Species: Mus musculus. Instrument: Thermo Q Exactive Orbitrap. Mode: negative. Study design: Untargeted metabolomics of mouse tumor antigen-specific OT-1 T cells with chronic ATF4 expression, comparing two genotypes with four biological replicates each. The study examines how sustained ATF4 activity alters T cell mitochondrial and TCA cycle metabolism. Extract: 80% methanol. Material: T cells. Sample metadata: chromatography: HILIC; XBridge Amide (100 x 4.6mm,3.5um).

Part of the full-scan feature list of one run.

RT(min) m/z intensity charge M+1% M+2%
1.56 68.0141 2.9e5 - - -
1.56 92.0256 1.7e5 - - -
1.59 89.0219 4.0e5 - - -
1.59 97.0405 1.8e5 - - -
1.59 89.0015 1.6e5 - - -
1.59 89.0151 1.5e5 - - -
1.59 66.0097 8.6e4 - - -
1.59 119.0252 4.7e4 - - -
1.61 130.1267 1.9e5 - - -
1.61 129.9328 1.6e5 - - -
1.61 169.0982 1.3e5 - - -
1.61 110.0247 1.2e5 - - -
1.61 187.0419 1.1e5 - - -
1.61 195.1137 9.3e4 - - -
1.61 102.0560 7.6e4 - - -
1.61 116.1048 7.3e4 - - -
1.61 129.0515 6.5e4 - - -
1.61 117.0688 6.2e4 - - -
1.61 150.0310 5.3e4 - - -
1.61 115.9415 5.3e4 - - -
1.61 131.0600 4.5e4 - - -
1.61 176.0927 4.1e4 - - -
1.61 78.0351 4.1e4 - - -
1.61 116.0435 3.7e4 - - -
1.61 133.0756 3.6e4 - - -
1.61 229.0980 3.3e4 - - -
1.61 271.1296 2.4e4 - - -
1.61 242.2208 2.2e4 - - -
1.64 151.0612 4.4e5 - - -
1.64 199.1088 2.5e5 1 11 -
1.64 84.0094 2.1e5 - - -
1.64 93.0094 1.9e5 - - -
1.64 89.0024 1.9e5 - - -
1.64 96.0091 1.6e5 - - -
1.64 253.0927 1.5e5 - - -
1.64 99.0199 1.5e5 - - -
1.64 72.9932 1.4e5 - - -
1.64 193.0981 1.3e5 - - -
1.64 123.0281 1.2e5 - - -
1.64 113.0244 1.1e5 - - -
1.64 165.0782 1.1e5 - - -
1.64 221.0665 1.1e5 - - -
1.64 151.0512 1.0e5 - - -
1.64 174.0560 1.0e5 - - -
1.64 89.0333 8.5e4 - - -
1.64 179.0561 8.2e4 - - -
1.64 229.1555 7.9e4 - - -
1.64 165.0668 7.9e4 - - -
1.64 124.0034 7.8e4 - - -
1.64 227.0824 7.5e4 - - -
1.64 89.0183 7.3e4 - - -
1.64 127.0149 6.4e4 - - -
1.64 129.0606 6.1e4 - - -
1.64 228.1240 6.0e4 - - -
1.64 94.9808 5.7e4 - - -
1.64 253.8093 5.3e4 - - -
1.64 112.0516 5.1e4 - - -
1.64 66.0178 5.1e4 - - -
1.64 201.1243 4.7e4 - - -
1.64 145.0407 4.3e4 - - -
1.64 145.0870 4.2e4 - - -
1.64 138.0303 4.1e4 - - -
1.64 146.0822 4.1e4 - - -
1.64 145.0618 4.1e4 - - -
1.64 139.0877 4.0e4 - - -
1.64 76.0123 3.7e4 - - -
1.64 143.0826 3.5e4 - - -
1.64 192.0879 2.9e4 - - -
1.64 91.0555 2.8e4 - - -
1.64 168.0666 2.7e4 - - -
1.64 206.0821 2.5e4 - - -
1.64 267.2326 2.4e4 - - -
1.67 130.0820 4.3e5 - - -
1.67 89.9959 3.5e5 - - -
1.67 128.0718 3.2e5 - - -
1.67 98.0246 2.5e5 - - -
1.67 101.0243 2.2e5 - - -
1.67 123.0563 1.9e5 - - -
1.67 130.0471 1.9e5 - - -
1.67 131.0844 1.6e5 - - -
1.67 191.0561 1.3e5 - - -
1.67 213.1244 1.3e5 - - -
1.67 89.0160 1.2e5 - - -
1.67 190.0508 1.2e5 - - -
1.67 130.0806 1.2e5 - - -
1.67 130.0698 1.1e5 - - -
1.67 243.0984 1.1e5 - - -
1.67 257.1141 1.1e5 - - -
1.67 147.0451 1.1e5 - - -
1.67 185.0931 1.0e5 - - -
1.67 115.0512 9.0e4 - - -
1.67 123.0200 7.6e4 - - -
1.67 171.0775 7.4e4 - - -
1.67 211.1087 6.7e4 - - -
1.67 150.0560 6.6e4 - - -
1.67 129.0506 6.6e4 - - -
1.67 143.0461 6.6e4 - - -
1.67 295.8075 5.8e4 - - -
1.67 228.0643 5.4e4 - - -
1.67 157.0981 5.0e4 - - -
1.67 116.0773 4.9e4 - - -
1.67 185.1183 4.8e4 - - -
1.67 135.8947 4.2e4 - - -
1.67 213.0880 4.2e4 - - -
1.67 129.2097 4.1e4 - - -
1.67 207.0509 4.1e4 - - -
1.67 89.0438 4.0e4 - - -
1.67 180.0666 3.9e4 - - -
1.67 214.1448 3.6e4 - - -
1.67 118.0298 3.5e4 - - -
1.67 151.0236 3.5e4 - - -
1.67 181.0719 3.4e4 - - -
1.67 217.1192 3.4e4 - - -
1.67 153.1032 3.0e4 - - -
1.67 116.0857 2.8e4 - - -
1.67 131.0310 2.6e4 - - -
1.67 61.0204 2.4e4 - - -
1.67 165.1032 2.1e4 - - -
1.70 89.1128 3.0e5 - - -
1.70 130.2430 2.9e5 - - -
1.70 89.0468 1.9e5 - - -
1.70 139.0512 1.7e5 - - -
1.70 71.0139 1.6e5 - - -
1.70 87.0202 1.5e5 - - -
1.70 155.0462 1.2e5 - - -
1.70 210.9313 7.8e4 - - -
1.70 111.0087 6.6e4 - - -
1.70 99.0451 4.6e4 - - -
1.70 142.0257 3.8e4 - - -
1.70 241.1807 2.6e4 - - -
1.73 89.0220 3.2e5 - - -
1.73 125.0243 5.3e4 - - -
1.73 173.1183 3.1e4 - - -
1.76 88.9359 2.1e5 - - -
1.76 129.9306 2.1e5 - - -
1.76 100.0402 6.5e4 - - -
1.76 135.9710 6.4e4 - - -
1.76 214.0485 3.4e4 - - -
1.76 132.0453 2.9e4 - - -
1.76 141.0557 2.8e4 - - -
1.79 126.9050 3.1e5 - - -
1.79 153.0670 2.9e5 - - -
1.79 183.0775 2.9e5 1 10 -
1.79 130.1282 1.4e5 - - -
1.79 86.0251 1.4e5 - - -
1.79 126.0197 1.3e5 - - -
1.79 116.0751 1.0e5 - - -
1.79 129.0193 8.8e4 - - -
1.79 160.0403 8.6e4 - - -
1.79 112.0233 6.0e4 - - -
1.79 130.0996 4.3e4 - - -
1.79 140.0717 4.0e4 - - -
1.79 144.0302 3.5e4 - - -
1.79 118.0226 3.4e4 - - -
1.79 173.0930 3.3e4 - - -
1.79 293.1755 3.2e4 - - -
1.79 250.9813 3.1e4 - - -
1.79 159.0562 2.9e4 - - -
1.79 267.0901 2.9e4 - - -
1.79 200.1290 2.7e4 - - -
1.79 311.2955 2.6e4 - - -
1.79 185.1546 2.6e4 - - -
1.79 132.0666 2.4e4 - - -
1.79 129.0953 2.3e4 - - -
1.81 114.0196 2.9e5 - - -
1.81 95.0251 2.4e5 - - -
1.81 72.0091 2.2e5 - - -
1.81 73.0170 1.4e5 - - -
1.81 126.0561 1.3e5 - - -
1.81 127.0013 9.0e4 - - -
1.81 127.9966 8.0e4 - - -
1.81 143.9703 6.9e4 - - -
1.81 143.0542 6.0e4 - - -
1.81 208.0727 5.7e4 - - -
1.81 164.0354 5.5e4 - - -
1.81 85.0298 5.2e4 - - -
1.81 156.9975 4.9e4 - - -
1.81 227.1036 4.6e4 - - -
1.81 176.0352 3.9e4 - - -
1.81 222.8840 3.9e4 - - -
1.81 146.0459 3.6e4 - - -
1.81 173.0719 3.0e4 - - -
1.81 104.0119 3.0e4 - - -
1.81 223.1085 2.7e4 - - -
1.81 166.0765 2.7e4 - - -
1.81 286.9114 2.3e4 - - -
1.81 104.0433 2.2e4 - - -
1.84 61.9882 3.3e5 - - -
1.84 112.0404 1.5e5 - - -
1.84 155.0826 1.4e5 - - -
1.84 220.8870 1.0e5 - - -
1.84 153.0305 8.0e4 - - -
1.84 211.9213 5.0e4 - - -
1.84 148.0407 4.9e4 - - -
1.84 196.0615 4.0e4 - - -
1.84 161.0356 3.7e4 - - -
1.84 209.0930 3.7e4 - - -
1.84 172.0404 3.6e4 - - -
1.84 139.9756 3.2e4 - - -
1.84 90.0307 2.7e4 - - -
1.87 146.0247 2.9e5 - - -
1.87 141.0669 1.1e5 - - -
1.87 124.0040 1.0e5 - - -
1.87 196.8427 9.0e4 - - -
1.87 169.0618 8.9e4 - - -
1.87 139.0149 8.2e4 - - -
1.87 99.0087 8.1e4 - - -
1.87 152.0023 7.5e4 - - -
1.87 152.0353 4.1e4 - - -
1.87 185.0567 3.4e4 - - -
1.87 118.8985 2.7e4 - - -
1.87 146.9660 2.1e4 - - -
1.90 130.0826 3.2e5 - - -
1.90 113.0356 1.6e5 - - -
1.90 167.0461 9.4e4 - - -
1.90 123.0087 6.9e4 - - -
1.90 198.8397 5.9e4 - - -
1.90 162.0196 5.1e4 - - -
1.90 130.0983 5.0e4 - - -
1.90 89.0312 4.9e4 - - -
1.90 199.1703 3.8e4 - - -
1.90 170.0570 2.6e4 - - -
1.93 112.0040 9.5e4 - - -
1.93 181.0618 7.2e4 - - -
1.93 170.8332 3.8e4 - - -
1.93 271.1297 2.6e4 - - -
1.93 155.0714 2.2e4 - - -
1.96 134.8946 3.0e5 - - -
1.96 187.0513 4.5e4 - - -
1.96 113.0608 3.8e4 - - -
1.96 166.0509 3.0e4 - - -
1.96 242.2206 2.5e4 - - -
1.99 189.0669 1.2e5 - - -
1.99 87.0453 7.3e4 - - -
1.99 130.1039 6.6e4 - - -
1.99 73.9707 3.0e4 - - -
1.99 168.8363 2.7e4 - - -
2.01 130.0823 3.1e5 - - -
2.01 100.0039 1.4e5 - - -
2.01 154.0509 7.3e4 - - -
2.01 89.0340 6.8e4 - - -
2.01 156.9841 3.2e4 - - -
2.01 151.0876 3.0e4 - - -
2.01 166.0145 2.4e4 - - -
2.01 213.1859 2.4e4 - - -
2.01 212.0751 2.2e4 - - -
2.01 168.1141 2.1e4 - - -
2.04 130.0511 2.8e5 - - -
2.04 134.0246 3.6e4 - - -
2.04 154.0145 2.8e4 - - -
2.04 214.0485 2.5e4 - - -
2.04 228.2047 2.5e4 - - -
2.07 123.0451 2.8e5 - - -
2.07 129.9305 1.7e5 - - -
2.07 149.0356 2.6e4 - - -
2.10 193.0618 3.9e4 - - -
2.10 131.0764 3.3e4 - - -
2.10 211.0723 2.6e4 - - -
2.10 94.9807 2.5e4 - - -
2.13 156.9974 4.7e4 - - -
2.13 160.9114 4.6e4 - - -
2.13 170.0571 2.8e4 - - -
2.13 163.0512 2.6e4 - - -
2.13 184.0978 2.2e4 - - -
2.13 128.0545 2.2e4 - - -
2.16 112.0152 8.1e4 - - -
2.16 154.0703 2.3e4 - - -
2.19 184.0615 3.4e4 - - -
2.21 144.0415 3.0e5 - - -
2.21 130.1264 1.1e5 - - -
2.21 129.0193 8.7e4 - - -
2.21 225.1244 5.6e4 - - -
2.21 138.0307 4.0e4 - - -
2.21 88.0123 3.7e4 - - -
2.21 203.0825 3.0e4 - - -
2.21 146.9967 2.8e4 - - -
2.21 109.0293 2.7e4 - - -
2.21 156.0778 2.6e4 - - -
2.24 165.0305 3.0e4 - - -
2.24 315.2542 2.8e4 - - -
2.24 118.0410 2.3e4 - - -
2.27 130.0511 2.9e5 - - -
2.27 130.1038 8.2e4 - - -
2.27 115.9415 3.1e4 - - -
2.27 102.0308 2.5e4 - - -
2.27 173.0932 2.4e4 - - -
2.30 131.2288 2.4e4 - - -
2.33 136.0073 4.5e4 - - -
2.36 89.0340 5.9e4 - - -
2.36 147.0200 2.7e4 - - -
2.36 132.9541 2.6e4 - - -
2.38 119.9470 2.9e4 - - -
2.38 161.0567 2.4e4 - - -
2.38 267.0904 2.4e4 - - -
2.41 127.0514 3.3e5 - - -
2.41 211.0724 2.6e4 - - -
2.41 257.1617 2.3e4 - - -
2.41 116.0785 2.3e4 - - -
2.41 223.1087 2.2e4 - - -
2.44 101.0355 1.8e5 - - -
2.44 240.1352 4.7e4 - - -
2.44 166.0590 4.2e4 - - -
2.44 170.0459 3.6e4 - - -
2.44 214.0486 2.7e4 - - -
2.47 116.0674 9.2e4 - - -
2.47 119.0308 4.7e4 - - -
2.50 130.0511 2.6e5 - - -
2.50 127.0013 7.0e4 - - -
2.50 129.0518 3.5e4 - - -
2.50 131.0757 3.2e4 - - -
2.50 116.0574 3.0e4 - - -
2.50 172.9577 2.4e4 - - -
2.50 179.0461 2.4e4 - - -
2.50 61.0204 2.1e4 - - -
2.53 129.9310 1.7e5 - - -
2.53 96.9697 1.1e5 - - -
2.53 89.1137 9.5e4 - - -
2.53 115.9400 6.0e4 - - -
2.53 98.9668 3.6e4 - - -
2.53 146.1016 3.3e4 - - -
2.53 201.1131 2.4e4 - - -
2.53 315.2542 2.4e4 - - -
2.56 92.0346 3.3e5 - - -
2.56 130.1273 1.3e5 - - -
2.56 89.0476 1.2e5 - - -
2.56 486.1915 7.4e4 - - -
2.56 116.1053 4.4e4 - - -
2.56 129.2096 3.4e4 - - -
2.56 183.0411 2.6e4 - - -
2.56 131.2289 2.2e4 - - -
2.58 269.1212 6.4e4 - - -
2.58 449.1357 4.8e4 - - -
2.61 92.9748 1.5e5 - - -
2.61 89.0021 1.1e5 - - -
2.61 94.9905 6.4e4 - - -
2.61 119.0394 5.4e4 - - -
2.61 156.9976 4.8e4 - - -
2.61 158.0611 3.1e4 - - -
2.61 116.0801 2.4e4 - - -
2.61 197.0566 2.2e4 - - -
2.64 130.0510 3.2e5 - - -
2.64 239.0672 1.1e5 - - -
2.64 459.2939 1.0e5 - - -
2.64 246.9051 6.6e4 - - -
2.64 244.9079 6.3e4 - - -
2.64 295.8074 3.9e4 - - -
2.64 137.0720 3.1e4 - - -
2.64 76.0122 2.6e4 - - -
2.67 226.9944 6.6e4 - - -
2.67 152.0645 3.0e4 - - -
2.70 88.9361 1.6e5 - - -
2.70 571.2604 8.6e4 - - -
2.70 273.1269 7.0e4 - - -
2.70 465.3047 5.5e4 - - -
2.70 535.2824 5.4e4 - - -
2.70 639.2878 3.4e4 - - -
2.70 151.0235 2.5e4 - - -
2.70 282.2520 2.2e4 - - -
2.73 105.9893 2.1e5 - - -
2.73 283.1186 1.6e5 - - -
2.73 293.1794 1.4e5 - - -
2.73 279.1636 1.0e5 - - -
2.73 315.0105 9.3e4 - - -
2.73 116.0684 8.6e4 - - -
2.73 98.9490 7.7e4 - - -
2.73 119.0314 4.5e4 - - -
2.73 103.0229 3.7e4 - - -
2.73 62.0213 3.6e4 - - -
2.73 129.0518 3.3e4 - - -
2.73 143.0212 3.2e4 - - -
2.73 142.0411 2.6e4 - - -
2.73 274.1194 2.4e4 - - -
2.73 125.0720 2.2e4 - - -
2.76 373.1690 6.9e4 - - -
2.76 404.2191 6.5e4 - - -
2.76 312.9725 5.3e4 - - -
2.76 489.2773 5.1e4 - - -
2.76 166.0624 2.3e4 - - -
2.78 199.0724 3.0e4 - - -
2.78 138.0673 2.1e4 - - -
2.81 301.1293 3.1e5 1 15 -
2.81 462.0677 2.4e5 - - -
2.81 653.3033 6.8e4 1 42 -
2.81 94.9719 5.3e4 - - -
2.81 119.0307 5.2e4 - - -
2.81 190.0720 4.2e4 - - -
2.81 185.0567 2.4e4 - - -
2.84 212.9792 2.9e5 - - -
2.84 277.1444 2.6e5 - - -
2.84 168.9894 2.4e5 - - -
2.84 197.0204 1.4e5 - - -
2.84 122.9758 5.8e4 - - -
2.84 200.1121 2.2e4 - - -
2.87 130.2430 2.0e5 - - -
2.87 89.1128 1.8e5 - - -
2.87 351.1272 1.0e5 - - -
2.87 773.5389 8.9e4 1 47 -
2.87 223.0646 8.8e4 - - -
2.87 195.0663 5.8e4 - - -
2.87 255.1603 5.0e4 - - -
